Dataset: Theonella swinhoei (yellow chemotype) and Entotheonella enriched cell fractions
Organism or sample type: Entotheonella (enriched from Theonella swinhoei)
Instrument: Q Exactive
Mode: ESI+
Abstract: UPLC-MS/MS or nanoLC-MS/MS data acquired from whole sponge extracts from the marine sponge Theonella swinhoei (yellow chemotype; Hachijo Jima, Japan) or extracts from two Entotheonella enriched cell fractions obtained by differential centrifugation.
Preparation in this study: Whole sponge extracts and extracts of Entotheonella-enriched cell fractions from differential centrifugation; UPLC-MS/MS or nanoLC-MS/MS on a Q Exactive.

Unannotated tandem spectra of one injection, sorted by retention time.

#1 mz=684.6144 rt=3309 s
      M/Z        RA
===================
  57.0344        31
  58.0660        35
  59.0500       156
 144.1021        50
 162.1127        37
 446.3837       999
 447.3870       275
 448.3903        46
 684.6129        61

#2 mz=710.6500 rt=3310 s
      M/Z        RA
===================
 162.1125       156
 175.1328        68
 236.1491       608
 237.1532        60
 266.2841        40
 278.2840       374
 279.2880       101
 336.3262        59
 352.3212        42
 380.3137        38
 422.3631        34
 442.3524       355
 443.3549        93
 456.3683       210
 460.3629       999
 461.3659       268
 462.3697        35
 468.3680       278
 469.3723        90
 472.3618        38
 474.3786       509
 486.3786       587
 487.3818       194
 488.3893        63
 530.5288        30
 604.5692        55
 605.5663        37
 647.6481        33
 691.6357       110
 692.6364        61

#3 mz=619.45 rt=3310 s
      M/Z        RA
===================
 173.1179        50
 175.1330       999
 176.1362        99
 233.1744       460
 234.1777        64
 239.1063       114
 291.2162       125
 309.2268        80
 327.0771       155
 367.2682        75
 383.1399       358
 389.2496        81
 425.3102        50
 439.2029        80
 447.2928       105
 453.2177       191
 505.3343       105
 509.2814       858
 563.3751        82
 565.3466       252
 574.5500        52
 582.5654        32
 600.5698        86
 617.5950        33

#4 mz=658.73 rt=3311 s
      M/Z        RA
===================
 147.1173        30
 149.0235       116
 157.1222       463
 159.1165        36
 159.1377        80
 173.1181        55
 173.1324       354
 175.1330       999
 176.1360        99
 177.1635        46
 215.1639        33
 227.2006       531
 228.2037       121
 233.1746       435
 234.1782        36
 251.1852        41
 255.2089        37
 257.2261       229
 258.2291        33
 259.2411       173
 283.2619        36
 291.2153       116
 309.2272        44
 309.2776       190
 357.2420       347
 358.3080       101
 367.2682        75
 389.2516       144
 413.2667        80
 432.3688        78
 447.2921       151
 505.3357       166
 563.3744        97
 619.4022        36
 621.4141       149
 622.4172        34

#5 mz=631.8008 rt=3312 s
      M/Z        RA
===================
 133.0860        88
 149.0235       265
 151.0756        38
 157.1224       403
 158.1256        42
 159.1379        75
 165.0911       101
 167.0531        62
 173.1174        52
 175.1330       999
 176.1366       112
 215.1644        36
 227.2003       104
 228.2049        68
 233.1747       376
 234.1777        51
 251.1853        66
 255.2316       182
 256.2351        51
 291.2118        74
 301.1408        48
 309.2265        39
 311.2558        36
 367.2692        42
 389.2508        63
 413.2658       124
 414.2682        45
 447.2924       107
 465.3293        43
 499.3202        36
 505.3361        77
 527.3868        64
 528.3909        71
 563.3747        66
 612.4483        45
 621.4171        55

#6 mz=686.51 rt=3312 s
      M/Z        RA
===================
 446.3838       999
 447.3870       368
 448.3899        70
 684.6133       406

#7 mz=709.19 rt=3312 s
      M/Z        RA
===================
 157.1227        35
 162.1125       157
 175.1329        78
 236.1491       414
 266.2838        44
 278.2840       391
 279.2873        67
 336.3260        56
 352.3210        43
 380.3153        42
 442.3521       357
 443.3555        50
 460.3631       999
 461.3659       158
 468.3685       307
 469.3717        54
 472.3610        57
 474.3827        35
 486.3787       639
 487.3817       122
 604.5682        84
 605.5682        37
 647.6463        45
 691.6360       107
 692.6401        70

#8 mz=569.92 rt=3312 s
      M/Z        RA
===================
 123.1168        36
 133.0858        37
 149.0232        67
 157.1223       104
 175.1329       234
 227.2004       216
 228.2039        39
 233.1742        57
 252.2685       135
 264.2682       451
 265.2717       117
 266.2840       280
 267.2874        65
 278.2840       999
 279.2877       251
 282.2788        58
 285.2419        54
 296.2947       121
 297.2976        30
 313.2736        32
 422.8021        36

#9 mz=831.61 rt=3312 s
      M/Z        RA
===================
 173.1320        99
 175.1330       254
 177.1636        36
 184.0734       999
 185.0770        39
 225.0433        39
 233.1741       107
 283.0189        63
 285.0087        62
 293.1577        37
 299.0616        90
 307.2632        56
 355.0696        75
 359.0275        59
 413.2658        81
 441.2970        63
 551.4982        42
 683.4656       208
 795.5430        32

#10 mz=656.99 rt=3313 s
      M/Z        RA
===================
 149.0235       122
 157.1224       446
 158.1257        59
 159.1381       102
 173.1174        48
 173.1328       105
 175.1331       999
 176.1363        97
 227.2006       759
 228.2037        73
 233.1749       423
 234.1781        78
 251.1854        78
 257.2261        41
 291.2158        91
 309.2260        77
 309.2787       267
 357.2423        42
 358.3091        48
 367.2664        88
 389.2504        79
 413.2669        76
 432.3691        94
 447.2938       134
 505.3336       168
 563.3763       138
 581.2405        48
 582.2466        53
 621.4144       153
 622.4258        45

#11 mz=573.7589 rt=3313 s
      M/Z        RA
===================
 121.0653        42
 123.1173        41
 133.0860       120
 149.0232       145
 157.1224       471
 158.1260        43
 159.1381        89
 173.1174        50
 173.1328        50
 174.0722        39
 175.1330       999
 176.1366       120
 182.1902        40
 185.0781        67
 223.0631        60
 225.0428        61
 227.2003        44
 233.1745       352
 234.1784        50
 251.1851        50
 291.2158        63
 299.2574        55
 301.1409        85
 309.2264        51
 336.8025        62
 363.7896        40
 367.2679        45
 381.8012       114
 389.2527        67
 413.2668       275
 414.2699        74
 426.7988       154
 447.2909        85
 505.3383        60
 513.3782        41
 563.3740        75

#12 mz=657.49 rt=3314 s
      M/Z        RA
===================
 149.0233       105
 157.1224       416
 158.1256        49
 159.1381        94
 173.1172        59
 173.1327       110
 175.1329       999
 176.1365       129
 193.1433        39
 215.1643        44
 227.2005       954
 228.2034        97
 233.1748       449
 234.1780        47
 251.1850        57
 257.2263        62
 291.2163        82
 309.2274        72
 309.2786       452
 310.2820        70
 341.3041        34
 357.2411        44
 358.3119        84
 367.2720        66
 389.2514       100
 413.2659        68
 425.3123        37
 432.3685       102
 447.2921       115
 505.3350       139
 563.3765       106
 564.3801        37
 582.2452        38
 621.4189       124
